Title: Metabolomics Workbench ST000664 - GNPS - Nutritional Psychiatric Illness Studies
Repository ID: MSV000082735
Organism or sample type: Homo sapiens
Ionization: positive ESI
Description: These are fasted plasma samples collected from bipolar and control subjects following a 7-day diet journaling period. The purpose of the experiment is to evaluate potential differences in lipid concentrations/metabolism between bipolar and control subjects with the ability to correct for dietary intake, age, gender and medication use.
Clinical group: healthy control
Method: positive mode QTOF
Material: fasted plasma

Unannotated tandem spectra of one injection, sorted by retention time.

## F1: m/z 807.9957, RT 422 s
mz,intensity
787.6077,999
786.6030,798
184.0740,497
788.6112,335
749.5126,59
185.0769,51
625.5177,43

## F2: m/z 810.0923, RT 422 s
mz,intensity
184.0735,999
808.0028,71
808.5793,60
786.5979,50
125.0000,42

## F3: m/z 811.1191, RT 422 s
mz,intensity
184.0733,999
185.0760,78
125.0002,50

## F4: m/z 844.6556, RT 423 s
mz,intensity
786.6025,999
844.6559,147
184.0740,115

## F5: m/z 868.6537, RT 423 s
mz,intensity
810.6032,999
868.6569,152
184.0736,107

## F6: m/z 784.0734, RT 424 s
mz,intensity
184.0738,999
185.0762,46

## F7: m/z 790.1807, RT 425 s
mz,intensity
184.0737,999
185.0767,406
186.0783,298
605.5522,87
787.6077,62
649.5208,51
786.6053,51
187.0816,48

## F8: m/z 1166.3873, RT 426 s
mz,intensity
786.6016,999
760.5848,423
787.6072,170
184.0732,88
761.5873,41

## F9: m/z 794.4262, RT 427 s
mz,intensity
653.5524,999
184.0737,616
760.5817,97
786.6012,95
784.5900,47

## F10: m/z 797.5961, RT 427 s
mz,intensity
786.6042,999
184.0737,846
749.5093,144
625.5163,94
787.6039,75
656.5637,68
185.0765,54
788.6111,45

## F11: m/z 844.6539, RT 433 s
mz,intensity
786.6028,999
844.6555,161
184.0741,108

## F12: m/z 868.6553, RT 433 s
mz,intensity
810.6038,999
868.6544,196
184.0737,100

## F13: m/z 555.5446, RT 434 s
mz,intensity
537.5358,999
265.2719,331
266.2755,242
555.5471,176
264.2690,143
519.5255,90
535.5261,79
267.2796,76
283.2816,54
284.2867,41

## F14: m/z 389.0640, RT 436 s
mz,intensity
195.0364,999
116.9681,250
371.0590,185
389.0670,45

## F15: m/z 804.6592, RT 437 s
mz,intensity
746.6074,999
804.6568,155
184.0736,140

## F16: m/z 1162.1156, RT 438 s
mz,intensity
610.5872,999
786.5936,118
759.6451,105
781.6309,101
1162.1274,88
814.6214,86
812.6331,86
184.0745,73
813.6342,59
808.5892,54

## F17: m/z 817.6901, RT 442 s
mz,intensity
759.6385,999
817.6812,624
184.0744,315
759.5711,72

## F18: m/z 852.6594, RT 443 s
mz,intensity
794.6071,999
852.6541,310
184.0740,121

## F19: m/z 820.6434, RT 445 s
mz,intensity
762.6017,999
184.0734,195

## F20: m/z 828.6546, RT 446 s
mz,intensity
770.6058,999
828.6542,381
184.0731,142

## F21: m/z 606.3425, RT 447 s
mz,intensity
279.1167,999
280.1204,823
336.1833,810
335.1797,625
272.2111,380
223.0540,352
271.2079,301
550.2592,294
224.0572,178
494.1963,178
297.1268,153
215.1449,137
298.1314,125
343.0882,124
216.1478,119
344.0916,104
241.0646,97
604.3851,80
361.0992,75
438.1331,70
244.1796,66
493.1930,62

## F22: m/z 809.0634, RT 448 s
mz,intensity
788.6175,999
749.5672,913
184.0745,874
625.5738,583
789.6208,343
762.6012,194
625.5156,172
748.5582,156
624.5719,140
784.5902,96
750.5563,63
603.5333,50
750.5210,40

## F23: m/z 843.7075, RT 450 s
mz,intensity
785.6531,999
184.0740,180
843.7024,179

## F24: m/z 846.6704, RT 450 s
mz,intensity
788.6151,999
846.6656,175
184.0743,109

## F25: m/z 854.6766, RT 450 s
mz,intensity
796.6211,999
854.6725,156
184.0744,101

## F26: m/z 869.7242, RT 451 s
mz,intensity
811.6678,999
184.0739,163
869.7169,163

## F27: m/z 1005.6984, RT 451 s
mz,intensity
811.6673,999
1005.6938,245
184.0738,116
811.5931,90

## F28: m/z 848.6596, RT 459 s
mz,intensity
848.6559,999
790.6243,375
184.0738,160
789.6183,53

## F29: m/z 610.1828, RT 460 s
mz,intensity
610.1853,999
575.5027,511
355.0703,482
313.2743,238
337.2748,214
281.0518,88
221.0847,84
267.0000,65
339.2909,57
400.9839,56
311.2593,45
415.0387,41
593.5182,29
577.1249,21

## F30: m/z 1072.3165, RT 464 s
mz,intensity
1072.3081,999
371.1016,165
355.0710,148
1037.2697,124
429.0881,114
445.1231,106
503.1089,66
281.0506,43
341.0180,29
266.9979,21
577.1288,18
878.6537,14
519.1393,13
838.6190,12
221.0828,11
297.0872,9
1068.8582,8
223.0617,7
898.6421,7
815.1905,7
815.2510,7
